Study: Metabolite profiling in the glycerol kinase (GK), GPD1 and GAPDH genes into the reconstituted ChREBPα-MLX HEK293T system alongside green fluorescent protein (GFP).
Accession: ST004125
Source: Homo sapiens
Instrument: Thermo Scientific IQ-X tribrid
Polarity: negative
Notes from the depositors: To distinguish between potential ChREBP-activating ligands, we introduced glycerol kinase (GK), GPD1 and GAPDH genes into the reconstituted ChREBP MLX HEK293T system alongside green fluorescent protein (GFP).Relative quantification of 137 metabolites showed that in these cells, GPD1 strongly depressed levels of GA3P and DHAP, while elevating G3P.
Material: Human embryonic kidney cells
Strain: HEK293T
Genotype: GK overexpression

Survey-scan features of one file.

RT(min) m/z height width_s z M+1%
1.49 157.123 5.1e7 4 1 10
1.49 213.149 1.2e6 4 1 14
1.49 89.024 1.0e6 25 - -
1.49 173.118 9.4e5 4 1 9
1.49 116.959 7.3e5 4 - -
1.49 248.973 7.2e5 4 - -
1.49 234.077 5.2e5 4 1 9
1.49 159.102 4.6e5 10 - -
1.49 76.970 4.0e5 6 - -
1.49 200.093 3.9e5 6 - -
1.49 273.098 3.9e5 4 1 16
1.49 100.986 3.8e5 4 - -
1.49 177.092 3.6e5 4 - -
1.49 116.928 3.3e5 4 - -
1.49 138.941 3.1e5 4 - -
1.49 190.087 3.0e5 4 - -
1.49 257.939 2.8e5 4 - -
1.49 156.103 2.7e5 6 - -
1.49 229.144 2.7e5 4 - -
1.49 215.129 2.2e5 4 - -
1.49 239.092 2.2e5 4 - -
1.51 115.040 5.6e6 6 1 5
1.51 94.981 1.3e6 12 1 5
1.51 112.052 1.2e6 25 - -
1.51 142.051 3.4e5 4 - -
1.51 215.165 2.9e5 7 - -
1.51 227.129 2.3e5 9 - -
1.54 143.108 8.7e6 6 1 9
1.56 112.986 1.4e6 7 - -
1.56 229.108 4.5e5 7 1 11
1.56 172.991 2.5e5 7 - -
1.59 87.009 5.9e5 4 - -
1.59 145.087 4.7e5 7 1 6
1.59 285.126 3.3e5 7 1 15
1.59 185.118 2.8e5 12 1 11
1.61 129.055 4.8e7 6 1 7
1.61 599.320 9.3e5 7 1 30
1.61 215.092 8.1e5 7 1 10
1.61 524.299 3.0e5 6 1 24
1.61 522.283 2.9e5 7 1 25
